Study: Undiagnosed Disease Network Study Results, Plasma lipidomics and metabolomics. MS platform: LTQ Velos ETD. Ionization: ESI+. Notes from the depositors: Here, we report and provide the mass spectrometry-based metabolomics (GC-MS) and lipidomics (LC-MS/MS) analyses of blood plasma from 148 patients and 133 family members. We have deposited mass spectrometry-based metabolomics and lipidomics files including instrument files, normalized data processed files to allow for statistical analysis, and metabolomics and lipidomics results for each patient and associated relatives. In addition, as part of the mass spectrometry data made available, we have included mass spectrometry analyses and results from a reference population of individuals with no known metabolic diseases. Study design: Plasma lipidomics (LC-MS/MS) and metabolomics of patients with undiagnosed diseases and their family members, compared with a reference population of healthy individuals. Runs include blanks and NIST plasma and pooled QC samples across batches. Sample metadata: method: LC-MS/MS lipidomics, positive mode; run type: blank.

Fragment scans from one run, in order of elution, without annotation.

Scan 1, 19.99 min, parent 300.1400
283.321:1.00
282.232:0.79
196.970:0.32
254.269:0.25
138.025:0.16
241.029:0.14
124.013:0.14
259.005:0.11
242.098:0.10
200.151:0.08

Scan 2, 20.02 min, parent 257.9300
240.177:1.00
241.162:0.92
239.122:0.58
183.052:0.37
216.111:0.20
214.965:0.19
217.115:0.18
165.104:0.16
213.942:0.14
230.232:0.13

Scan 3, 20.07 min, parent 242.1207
224.127:1.00
182.047:0.84
199.966:0.55
199.136:0.34
225.181:0.25
196.123:0.23
197.979:0.12
214.069:0.12
184.132:0.11
180.149:0.10

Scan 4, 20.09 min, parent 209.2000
148.949:1.00
190.954:0.86
166.911:0.52
182.191:0.12
139.092:0.08

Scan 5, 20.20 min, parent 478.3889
460.311:1.00
461.272:0.65
419.225:0.21
418.115:0.20
393.294:0.19
391.413:0.19
420.399:0.16
168.041:0.15
349.282:0.15
415.155:0.15

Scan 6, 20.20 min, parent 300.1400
282.134:1.00
283.085:0.78
258.989:0.32
239.993:0.24
168.145:0.15
193.093:0.11
200.166:0.10
241.027:0.10
258.062:0.10
284.782:0.09

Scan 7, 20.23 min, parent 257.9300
241.180:1.00
240.230:0.71
215.067:0.27
213.171:0.21
239.227:0.21
199.068:0.19
212.222:0.15
198.098:0.14
222.208:0.14
197.236:0.13

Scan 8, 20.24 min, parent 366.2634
320.296:1.00
321.298:0.34
284.295:0.25
349.348:0.23
331.337:0.13
324.847:0.11
109.101:0.10
95.085:0.08
111.115:0.08
334.273:0.07

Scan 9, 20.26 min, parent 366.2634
349.363:1.00
348.279:0.68
320.189:0.32
307.132:0.30
306.095:0.28
308.304:0.15
309.234:0.11
330.312:0.11
282.308:0.10
321.322:0.09

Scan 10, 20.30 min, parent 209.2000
148.942:1.00
190.954:0.94
166.905:0.63
182.106:0.12
139.063:0.10
163.050:0.03

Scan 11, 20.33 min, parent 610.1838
355.071:1.00
221.085:0.29
285.010:0.21
281.052:0.18
149.045:0.14
400.985:0.14
299.062:0.13
415.038:0.11
239.095:0.10
266.999:0.10

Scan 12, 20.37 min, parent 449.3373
230.111:1.00
221.169:0.89
394.911:0.87
139.074:0.84
289.163:0.82
386.309:0.81
274.154:0.76

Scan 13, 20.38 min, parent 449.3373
431.352:1.00
389.199:0.26
440.352:0.26
432.335:0.26
441.210:0.14
263.159:0.12
408.191:0.12
364.094:0.12
430.050:0.12
421.370:0.11

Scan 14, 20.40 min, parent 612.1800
357.068:1.00
355.070:0.63
356.070:0.39
221.085:0.33
149.045:0.26
285.010:0.21
402.982:0.20
281.052:0.18
287.007:0.17
283.049:0.15

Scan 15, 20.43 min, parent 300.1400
283.170:1.00
282.168:0.39
241.097:0.24
197.792:0.19
95.117:0.17
151.180:0.14
200.036:0.13
258.203:0.12
179.115:0.09
264.221:0.08

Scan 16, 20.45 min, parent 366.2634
320.295:1.00
321.298:0.40
284.295:0.28
331.336:0.19
324.852:0.17
95.085:0.14
349.347:0.13
254.945:0.09
348.325:0.07
280.925:0.07

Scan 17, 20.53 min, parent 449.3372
431.309:1.00
389.188:0.27
413.324:0.21
432.125:0.13
364.078:0.09
365.050:0.09
440.468:0.09
422.208:0.09
309.152:0.09
391.358:0.08

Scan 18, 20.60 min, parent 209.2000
148.901:1.00
190.993:0.79
166.938:0.53
182.134:0.16
139.107:0.08

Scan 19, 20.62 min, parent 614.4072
614.399:1.00
597.482:0.15
415.281:0.07
596.433:0.05
579.377:0.02
595.609:0.02
529.045:0.01
554.229:0.01
584.418:0.01
359.112:0.01

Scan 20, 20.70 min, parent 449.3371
431.298:1.00
389.190:0.36
413.337:0.13
391.216:0.13
364.105:0.12
389.958:0.10
432.350:0.10
440.283:0.09
337.245:0.08
369.285:0.08

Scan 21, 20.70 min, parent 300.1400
283.254:1.00
282.270:0.54
258.049:0.27
254.285:0.25
110.975:0.20
124.099:0.19
240.199:0.16
214.918:0.13
265.334:0.12
226.044:0.11

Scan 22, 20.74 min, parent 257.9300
240.232:1.00
241.193:0.90
230.262:0.46
172.177:0.44
215.847:0.38
170.112:0.37
197.995:0.36
169.052:0.31
201.171:0.28
214.909:0.22

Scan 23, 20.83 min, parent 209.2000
148.966:1.00
190.967:0.99
166.965:0.52
182.154:0.10
139.023:0.09

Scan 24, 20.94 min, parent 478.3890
460.421:1.00
461.252:0.56
419.045:0.34
459.694:0.28
418.236:0.27
391.229:0.26
343.030:0.24
420.166:0.17
392.992:0.16
443.352:0.15

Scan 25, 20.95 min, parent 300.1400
283.200:1.00
282.292:0.86
258.163:0.29
226.960:0.23
240.050:0.23
268.064:0.20
198.130:0.19
245.110:0.18
266.250:0.14
242.242:0.11

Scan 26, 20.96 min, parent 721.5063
184.074:1.00
371.163:0.76
372.161:0.32
312.353:0.25
367.226:0.24
642.879:0.23
641.273:0.23
440.331:0.22
373.165:0.22
328.653:0.22

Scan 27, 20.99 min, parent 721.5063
703.470:1.00
661.510:0.75
636.236:0.58
704.271:0.47
685.421:0.41
663.188:0.38
702.358:0.33
619.063:0.32
574.453:0.28
660.832:0.24

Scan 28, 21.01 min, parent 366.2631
320.295:1.00
321.299:0.27
284.295:0.19
349.346:0.17
331.336:0.10
348.223:0.08
128.105:0.07
205.203:0.06
100.881:0.06
182.136:0.06

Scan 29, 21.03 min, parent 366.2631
349.249:1.00
348.236:0.99
331.335:0.45
320.369:0.32
281.950:0.23
254.287:0.19
321.381:0.17
308.164:0.13
279.265:0.12
309.158:0.11

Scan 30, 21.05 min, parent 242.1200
224.157:1.00
200.021:0.79
225.238:0.55
181.873:0.54
223.250:0.31
196.050:0.20
208.060:0.17
151.150:0.17
154.104:0.16
128.013:0.16
